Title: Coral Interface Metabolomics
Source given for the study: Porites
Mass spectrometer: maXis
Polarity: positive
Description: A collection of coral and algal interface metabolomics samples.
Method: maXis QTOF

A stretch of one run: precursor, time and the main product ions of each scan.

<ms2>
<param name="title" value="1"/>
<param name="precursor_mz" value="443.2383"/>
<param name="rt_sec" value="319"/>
<masses>66.9506 145.1042 161.1033 170.0731 207.9863 217.1233 228.0810 233.0551 256.1507 277.0949 313.0788 337.1350 343.1583 344.7066 383.3978 387.8713 392.2919 396.9158 399.1697 400.1721 405.1798 443.2338</masses>
<heights>11 14 15 9 13 12 14 11 8 8 10 10 12 10 10 10 10 9 21 10 10 100</heights>
</ms2>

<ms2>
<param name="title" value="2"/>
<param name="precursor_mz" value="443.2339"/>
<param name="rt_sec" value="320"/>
<masses>159.0111 171.0883 211.1576 222.9439 233.0705 237.1149 237.2159 259.0285 263.9271 285.0632 293.9173 296.7595 300.1042 304.9792 312.0669 315.1012 350.2985 366.8671 399.1740 423.1158 427.2022 443.2325</masses>
<heights>8 11 9 9 12 12 10 8 10 10 12 9 10 13 10 8 11 10 8 10 10 100</heights>
</ms2>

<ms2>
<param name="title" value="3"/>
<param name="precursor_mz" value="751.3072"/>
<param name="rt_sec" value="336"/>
<masses>252.0695 265.1782 272.7970 333.1685 337.1087 340.8792 385.1319 412.2607 437.0903 437.1924 438.1465 438.1964 438.2899 439.1999 455.1642 457.1936 493.2400 526.8466 551.1332 574.9990 624.1440 749.3735</masses>
<heights>7 8 6 8 13 6 6 6 10 100 10 43 7 7 6 8 6 7 9 8 6 7</heights>
</ms2>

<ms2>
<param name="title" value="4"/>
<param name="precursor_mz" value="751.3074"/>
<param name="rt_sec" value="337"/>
<masses>142.0958 271.0139 324.8758 329.7956 337.1001 341.1986 414.1479 415.2733 430.8996 430.9945 436.2182 437.1931 437.8388 438.1946 440.2004 470.9046 480.7211 493.9291 507.8849 563.2955 614.9661 712.0589</masses>
<heights>15 11 12 11 12 12 11 11 15 13 11 100 13 21 12 14 12 11 12 12 11 11</heights>
</ms2>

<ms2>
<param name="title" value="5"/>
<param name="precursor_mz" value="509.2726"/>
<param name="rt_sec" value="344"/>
<masses>81.0719 85.0684 140.0677 176.0667 216.1901 222.8845 229.1270 255.0481 257.0583 323.0368 331.1760 332.9799 365.1330 369.0405 392.1780 425.0561 444.2049 444.8336 455.9451 465.1636 471.0642 509.2731</masses>
<heights>9 6 5 6 7 6 6 6 5 5 5 5 5 6 8 7 6 6 5 7 6 100</heights>
</ms2>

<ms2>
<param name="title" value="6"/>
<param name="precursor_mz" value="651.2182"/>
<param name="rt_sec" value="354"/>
<masses>198.0795 217.0503 234.1582 261.0352 279.0575 298.8074 299.1992 311.8598 337.1089 338.1100 339.1166 358.7985 382.7834 382.8729 392.6664 447.7985 449.1961 474.0286 490.1901 573.5799 594.3788 636.0798</masses>
<heights>9 10 9 12 11 11 9 12 100 10 10 8 10 9 12 9 10 9 12 9 9 9</heights>
</ms2>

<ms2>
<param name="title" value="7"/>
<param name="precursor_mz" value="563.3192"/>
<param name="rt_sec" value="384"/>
<masses>97.9962 104.1082 123.0784 132.0941 134.1099 163.1122 164.9358 183.1204 185.0406 187.0470 209.0514 225.0681 235.9258 239.0811 242.9385 283.1468 348.8936 384.8435 407.0068 433.4784 470.3398 563.3181</masses>
<heights>5 18 6 6 5 5 5 7 5 5 5 6 5 6 5 7 5 5 5 5 5 100</heights>
</ms2>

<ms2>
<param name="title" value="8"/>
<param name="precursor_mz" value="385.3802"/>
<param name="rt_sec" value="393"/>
<masses>93.0695 95.0882 102.0938 109.0992 123.0410 129.0663 173.1304 188.0299 201.0844 205.0871 220.7916 221.1255 232.9585 245.2368 286.9831 297.2737 323.3016 324.3280 325.3301 329.0239 341.1991 345.1096</masses>
<heights>11 8 7 8 8 11 12 9 12 9 7 10 7 11 10 7 10 100 12 8 7 7</heights>
</ms2>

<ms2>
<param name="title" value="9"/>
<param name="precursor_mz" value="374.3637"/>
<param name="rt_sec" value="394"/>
<masses>88.0769 105.0819 115.0137 118.0863 122.0831 169.8479 189.0643 192.1462 203.9982 205.0387 233.1800 255.2961 282.3148 294.3267 326.3400 326.3901 326.8030 327.3453 350.7007 356.3578 372.3514 374.3680</masses>
<heights>26 12 10 11 25 13 9 10 13 10 16 12 11 12 100 14 9 18 12 20 10 56</heights>
</ms2>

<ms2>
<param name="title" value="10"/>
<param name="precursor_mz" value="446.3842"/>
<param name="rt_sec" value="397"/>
<masses>97.0148 97.9136 98.9826 119.0932 127.1517 135.1178 140.0701 144.1017 145.1116 183.1125 188.0707 199.1161 259.0352 292.0700 372.2171 392.4028 407.0552 413.1013 421.2538 428.3769 444.3406 446.3861</masses>
<heights>9 10 16 9 14 11 14 21 13 10 14 13 10 11 14 12 10 11 12 11 16 100</heights>
</ms2>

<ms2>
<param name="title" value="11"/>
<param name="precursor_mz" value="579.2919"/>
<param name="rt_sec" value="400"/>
<masses>95.0881 109.0909 125.1001 142.9526 149.0264 179.0706 215.0928 235.9015 238.1846 245.0843 246.9269 288.9260 301.1417 302.1461 337.1071 338.1059 343.1294 353.2713 354.2764 356.4343 371.1709 507.0122</masses>
<heights>15 12 14 15 14 14 13 14 15 11 18 12 100 32 11 19 12 16 14 11 13 13</heights>
</ms2>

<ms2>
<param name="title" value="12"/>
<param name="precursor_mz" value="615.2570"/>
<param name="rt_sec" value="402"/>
<masses>151.1230 203.1445 214.1288 228.9347 231.2050 301.1469 306.9753 331.2812 335.1274 337.1061 337.1756 338.1073 339.0983 340.0103 367.1568 369.0789 371.1592 432.2131 448.1774 483.0998 501.2903 540.2496</masses>
<heights>7 7 8 8 9 7 8 8 7 100 16 29 9 10 8 7 7 11 7 8 7 10</heights>
</ms2>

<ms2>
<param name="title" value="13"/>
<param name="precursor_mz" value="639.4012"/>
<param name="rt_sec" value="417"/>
<masses>76.9484 87.0470 135.0023 164.9333 274.9355 283.1469 337.1004 373.1188 393.2369 427.2107 434.2570 457.2791 467.2798 468.2896 476.2689 485.3109 522.1808 547.3414 582.3972 601.0954 621.3851 639.4040</masses>
<heights>13 14 12 12 16 14 35 12 18 12 14 13 13 13 13 20 14 15 14 13 17 100</heights>
</ms2>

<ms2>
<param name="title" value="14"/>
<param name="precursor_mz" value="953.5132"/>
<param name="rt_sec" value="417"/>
<masses>149.0215 176.0721 296.1539 337.1035 337.1755 338.1076 358.2002 427.1573 444.8464 483.3881 485.3042 554.2133 567.1712 610.9213 620.0247 624.6960 639.4023 694.7098 707.6953 776.3249 816.3622 846.3595</masses>
<heights>10 8 10 100 8 23 9 11 9 11 11 10 8 10 14 10 12 8 9 8 8 8</heights>
</ms2>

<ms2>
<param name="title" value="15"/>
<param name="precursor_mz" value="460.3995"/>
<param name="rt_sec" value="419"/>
<masses>45.9932 87.0433 111.1204 112.1221 115.0776 134.0133 140.9113 144.1017 162.1194 190.9275 207.0645 226.0445 235.0931 236.1489 299.2923 321.0145 338.1071 344.2238 377.0572 423.2675 456.9732 460.4004</masses>
<heights>11 14 15 13 14 11 12 13 11 12 13 13 11 12 17 12 15 15 12 12 11 100</heights>
</ms2>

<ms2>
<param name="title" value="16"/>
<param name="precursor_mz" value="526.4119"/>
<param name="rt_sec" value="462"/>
<masses>86.9155 102.0778 106.0668 112.8390 130.1589 131.1649 132.0465 133.0470 164.9378 213.0164 225.1035 226.1373 256.1194 261.1908 285.7991 286.9192 354.2565 355.2572 356.2625 380.2349 381.2358 510.3933</masses>
<heights>10 8 52 7 49 8 25 9 7 10 13 7 9 10 8 8 100 37 7 77 29 11</heights>
</ms2>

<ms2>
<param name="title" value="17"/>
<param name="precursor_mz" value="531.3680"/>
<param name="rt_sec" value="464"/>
<masses>95.0880 110.0396 130.1640 133.0530 133.0737 135.0045 165.0149 173.1354 189.0997 241.0521 245.0716 251.9749 283.1701 354.2457 376.2338 399.1051 402.2141 416.2298 431.3082 443.3255 465.2965 531.3659</masses>
<heights>5 4 4 6 5 4 4 4 4 5 4 4 4 6 6 5 17 5 4 4 4 100</heights>
</ms2>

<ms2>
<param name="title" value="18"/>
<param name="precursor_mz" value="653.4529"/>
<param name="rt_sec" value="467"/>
<masses>138.9055 164.9229 172.2029 222.8815 234.0821 235.1295 237.0567 246.1276 254.8164 265.1427 270.7555 337.1020 338.1038 344.2050 346.2475 349.2132 350.2133 351.2211 361.2991 367.1755 367.2288 386.2133</masses>
<heights>8 11 9 8 8 8 8 11 10 8 9 43 25 8 12 100 27 12 17 8 11 8</heights>
</ms2>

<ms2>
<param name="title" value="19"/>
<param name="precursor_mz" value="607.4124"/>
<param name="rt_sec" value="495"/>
<masses>107.9705 147.0166 168.0366 169.0818 217.1352 232.1459 245.1494 250.1702 270.1541 296.1733 300.7657 313.9801 343.2286 407.2193 467.2899 469.4521 515.2223 515.3477 516.3630 589.3975 604.3160 607.4111</masses>
<heights>3 3 3 3 4 4 3 3 3 4 3 3 3 3 3 3 3 10 4 4 3 100</heights>
</ms2>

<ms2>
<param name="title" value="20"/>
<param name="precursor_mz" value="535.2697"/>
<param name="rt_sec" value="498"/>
<masses>82.9494 154.0571 185.1054 220.0180 226.1518 330.7527 358.2374 421.2613 431.6961 433.2524 436.2543 436.9365 439.1623 447.2094 461.2403 463.2885 507.2796 508.2700 515.2382 516.2512 517.2563 535.2743</masses>
<heights>12 12 13 13 10 10 13 11 11 15 11 11 12 15 11 10 31 15 15 10 10 100</heights>
</ms2>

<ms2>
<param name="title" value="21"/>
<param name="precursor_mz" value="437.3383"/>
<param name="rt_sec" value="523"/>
<masses>85.1031 105.0716 128.9555 141.0881 148.0160 153.0054 188.1277 189.0695 189.0996 193.0701 194.9112 197.0790 201.1264 240.1887 252.1768 293.1169 293.1781 327.2302 352.2244 355.1552 434.3021 437.3376</masses>
<heights>74 66 89 85 73 70 58 60 70 64 66 65 64 60 59 58 65 59 59 73 75 100</heights>
</ms2>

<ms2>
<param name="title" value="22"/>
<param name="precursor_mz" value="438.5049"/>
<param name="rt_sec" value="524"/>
<masses>82.0648 97.0638 134.0225 181.0819 181.9898 200.8533 203.1105 214.0591 214.2481 215.2560 225.1190 226.1611 251.1207 256.2242 263.1432 295.9727 310.1143 336.1398 384.1344 399.2087 436.3764 438.5037</masses>
<heights>9 6 6 7 10 8 10 7 7 6 8 7 7 7 6 7 7 8 6 7 6 100</heights>
</ms2>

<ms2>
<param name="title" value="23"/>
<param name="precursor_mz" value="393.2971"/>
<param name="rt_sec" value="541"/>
<masses>105.0760 107.0494 115.0906 121.0406 137.1264 139.1145 149.0252 150.0253 151.0339 160.0358 162.9636 164.9233 167.0361 185.1329 197.1298 237.1216 240.1708 241.1113 257.1035 257.1291 350.3178 364.1128</masses>
<heights>11 12 13 10 10 10 100 9 11 13 10 9 8 12 8 10 9 9 11 9 11 11</heights>
</ms2>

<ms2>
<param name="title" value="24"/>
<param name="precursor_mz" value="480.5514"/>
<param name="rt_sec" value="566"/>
<masses>80.9450 122.0990 146.9155 161.1414 162.9913 164.9282 170.9637 184.0228 184.8916 206.1502 216.9245 228.2705 235.2029 240.1181 317.0982 327.1947 337.0982 340.1570 422.1885 466.4124 478.3753 480.5502</masses>
<heights>12 11 12 13 13 17 15 13 21 12 13 11 11 11 11 14 30 11 13 14 12 100</heights>
</ms2>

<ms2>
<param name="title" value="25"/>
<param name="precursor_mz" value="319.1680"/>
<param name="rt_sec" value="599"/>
<masses>67.0287 86.0631 95.1229 107.0615 115.0370 121.0622 151.0765 178.0982 184.0954 203.1047 213.1180 233.1737 236.1028 237.1088 241.1170 247.0984 252.1390 258.1335 260.1078 278.1375 317.1971 319.1649</masses>
<heights>15 17 14 14 12 7 13 15 11 9 30 14 9 11 12 10 10 17 12 9 13 100</heights>
</ms2>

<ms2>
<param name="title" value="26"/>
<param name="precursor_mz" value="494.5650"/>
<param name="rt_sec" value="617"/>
<masses>107.9704 123.9465 151.0617 162.0559 162.9965 171.0908 184.8891 204.0604 215.0575 246.0714 247.0952 270.3140 290.1771 307.1073 313.1809 323.1474 337.1030 356.8129 363.1740 435.0936 438.3463 494.5639</masses>
<heights>16 11 13 10 12 10 14 11 10 11 13 12 12 11 12 10 16 14 12 12 11 100</heights>
</ms2>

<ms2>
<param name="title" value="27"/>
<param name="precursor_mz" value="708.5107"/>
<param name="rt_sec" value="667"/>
<masses>133.9832 190.0246 216.9194 218.9206 276.7245 306.8251 354.9529 356.8542 417.2481 473.0981 495.2696 499.2530 551.3238 552.3293 553.3408 607.3892 608.3962 608.4501 609.3909 663.4518 663.5075 664.4554</masses>
<heights>11 12 12 11 14 11 11 12 11 11 66 12 100 30 20 88 54 13 33 67 16 56</heights>
</ms2>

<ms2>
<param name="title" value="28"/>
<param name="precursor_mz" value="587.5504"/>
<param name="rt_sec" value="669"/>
<masses>160.9927 161.0180 162.9965 190.0415 193.0899 208.8953 217.0975 227.2058 232.0312 238.0100 255.2339 267.1051 281.0939 283.2758 298.0868 309.1737 327.1411 330.9416 334.0551 385.2108 459.3198 587.5484</masses>
<heights>12 12 13 14 12 12 12 16 14 15 12 12 12 13 14 13 14 14 14 16 19 100</heights>
</ms2>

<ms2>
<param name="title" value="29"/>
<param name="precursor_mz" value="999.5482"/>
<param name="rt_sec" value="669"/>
<masses>212.0833 216.9189 305.1569 308.3599 322.8052 337.1071 337.1451 338.1104 350.9356 395.2079 415.2093 427.2646 453.1954 539.9177 554.8320 589.8524 609.1055 660.8018 678.8021 685.4419 750.8453 771.2333</masses>
<heights>11 11 13 10 11 100 10 19 10 11 12 10 13 12 10 11 12 12 12 19 12 13</heights>
</ms2>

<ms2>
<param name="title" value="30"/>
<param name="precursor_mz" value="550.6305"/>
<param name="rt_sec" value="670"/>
<masses>80.9469 87.9774 89.0635 104.0049 119.0868 123.0235 135.0025 149.0241 150.9302 172.0103 189.0262 192.9214 225.0805 228.9282 233.0254 291.1030 301.1732 344.2206 365.1299 459.2925 548.4639 550.6256</masses>
<heights>16 14 18 14 13 15 21 14 14 13 13 14 15 13 13 13 13 15 14 13 14 100</heights>
</ms2>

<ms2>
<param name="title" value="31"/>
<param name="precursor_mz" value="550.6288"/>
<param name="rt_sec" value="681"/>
<masses>97.0756 123.9378 143.0905 150.0133 162.0500 184.9219 197.9510 209.0832 217.0242 226.9522 227.1427 235.0963 237.0816 278.1321 313.1427 317.2116 346.1407 432.2787 491.2519 531.0947 547.3476 550.6334</masses>
<heights>10 10 9 12 11 10 10 10 10 17 11 12 9 10 9 10 13 11 10 9 10 100</heights>
</ms2>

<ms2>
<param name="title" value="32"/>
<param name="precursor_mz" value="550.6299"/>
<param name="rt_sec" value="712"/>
<masses>80.9504 87.9750 104.0075 107.0884 107.9748 133.0922 135.0047 138.9034 147.0168 153.0548 208.8955 212.9787 218.9192 225.1848 233.0244 258.0700 323.1481 332.1830 337.1021 365.1563 408.1189 550.6281</masses>
<heights>7 6 6 6 8 7 6 7 10 6 7 6 6 6 7 6 6 8 14 7 8 100</heights>
</ms2>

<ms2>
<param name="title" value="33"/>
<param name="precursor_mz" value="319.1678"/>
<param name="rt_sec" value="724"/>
<masses>107.0637 118.0651 147.0818 163.1537 169.1001 174.0208 184.0902 213.1131 214.1202 217.0651 226.0685 231.1356 236.1063 238.1137 244.0926 261.1181 261.1735 263.1174 278.1461 302.1500 317.1443 319.1664</masses>
<heights>16 12 11 14 10 12 12 11 10 11 11 14 12 15 14 10 9 11 15 15 13 100</heights>
</ms2>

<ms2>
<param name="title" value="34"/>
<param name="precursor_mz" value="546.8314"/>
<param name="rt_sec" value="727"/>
<masses>118.9717 133.0897 142.9026 151.0008 173.0753 177.1075 181.1246 191.0509 208.8962 216.9252 218.9139 218.9816 233.0269 237.1058 252.0570 279.9249 288.9494 315.0201 337.1042 338.1103 378.2932 392.0679</masses>
<heights>58 99 60 69 60 65 64 63 64 97 62 61 58 55 56 66 100 57 98 66 68 57</heights>
</ms2>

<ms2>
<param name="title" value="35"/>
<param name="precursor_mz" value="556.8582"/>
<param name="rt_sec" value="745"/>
<masses>104.0109 135.0047 145.9342 147.0144 158.9646 163.0717 170.0476 206.9274 215.1279 216.9222 226.9503 233.0257 242.2762 294.0950 313.8904 327.1950 327.9937 331.1476 360.9166 372.1522 502.2391 553.6291</masses>
<heights>53 48 53 99 100 47 43 41 49 64 86 42 46 47 45 50 46 44 53 42 44 52</heights>
</ms2>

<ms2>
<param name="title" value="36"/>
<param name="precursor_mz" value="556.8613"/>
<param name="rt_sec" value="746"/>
<masses>90.9774 133.0872 149.0211 158.9615 162.0582 177.0727 179.1366 187.0547 208.8936 209.0193 216.9212 221.9858 226.9519 228.9732 255.0611 283.2614 295.1449 323.9157 325.1547 338.9217 385.1744 418.6699</masses>
<heights>100 58 61 94 51 55 68 62 66 57 85 61 80 57 66 77 60 73 62 53 61 59</heights>
</ms2>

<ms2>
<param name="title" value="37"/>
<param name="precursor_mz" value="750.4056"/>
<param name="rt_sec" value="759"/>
<masses>105.0023 117.0970 124.0881 154.0965 164.9330 198.0709 216.9256 233.0258 234.0211 253.8873 291.0614 299.9868 352.9028 410.8532 511.5691 542.3021 689.5942 709.3746 710.3799 711.3800 712.3871 713.3798</masses>
<heights>8 9 11 9 9 9 17 11 10 8 10 8 8 13 14 11 9 100 43 78 26 11</heights>
</ms2>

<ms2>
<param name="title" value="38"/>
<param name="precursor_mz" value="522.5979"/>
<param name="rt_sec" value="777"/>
<masses>132.9843 134.0202 136.0065 147.0166 158.9694 162.9988 177.0864 182.9053 184.8866 195.9656 210.8949 213.0162 216.9227 220.9540 249.1119 251.1365 268.2690 268.2918 290.1368 291.1501 395.2745 522.5993</masses>
<heights>12 12 13 12 15 14 16 18 12 16 12 13 15 15 13 13 14 14 12 12 12 100</heights>
</ms2>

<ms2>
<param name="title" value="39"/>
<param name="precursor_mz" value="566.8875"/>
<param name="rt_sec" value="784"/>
<masses>90.9928 158.9684 176.9567 189.0505 190.0521 196.9815 203.9924 205.1040 216.9222 226.9526 227.9551 236.9895 242.8424 266.9974 282.2727 298.9689 329.1714 371.1667 399.2441 433.3542 437.0864 463.2492</masses>
<heights>13 27 16 13 14 13 17 16 29 100 13 13 13 16 14 22 18 12 14 13 14 15</heights>
</ms2>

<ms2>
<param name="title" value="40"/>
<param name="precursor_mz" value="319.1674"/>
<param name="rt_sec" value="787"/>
<masses>90.9036 101.0779 105.0431 107.0616 136.0991 156.9348 191.8429 197.0959 212.1104 213.1125 214.1134 222.8992 230.0787 237.1136 238.1138 246.0920 248.1086 260.1034 261.1108 278.1396 279.1438 319.1689</masses>
<heights>12 11 10 25 9 10 11 9 9 42 12 14 12 27 21 10 10 9 10 9 14 100</heights>
</ms2>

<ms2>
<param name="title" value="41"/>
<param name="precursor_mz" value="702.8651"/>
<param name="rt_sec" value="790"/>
<masses>59.9607 153.0965 158.9647 196.8616 200.9660 208.8905 218.9258 226.9523 242.9224 244.9846 254.8927 294.9442 353.0945 361.1558 362.9284 374.8755 402.8230 429.2262 430.9132 432.8373 569.0616 700.3325</masses>
<heights>12 11 16 10 15 10 10 100 10 10 11 12 10 10 32 10 11 10 20 12 12 11</heights>
</ms2>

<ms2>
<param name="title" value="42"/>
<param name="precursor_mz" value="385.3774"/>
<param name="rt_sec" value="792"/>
<masses>107.0859 110.0747 149.0792 158.9680 165.1651 182.9881 199.0873 200.0983 207.0095 211.0963 217.0704 219.1574 242.1422 252.1257 285.1799 288.1260 302.1385 324.3245 325.3324 326.3455 327.2295 383.2842</masses>
<heights>8 9 9 9 8 11 11 9 10 10 10 11 12 11 8 11 8 100 23 10 8 12</heights>
</ms2>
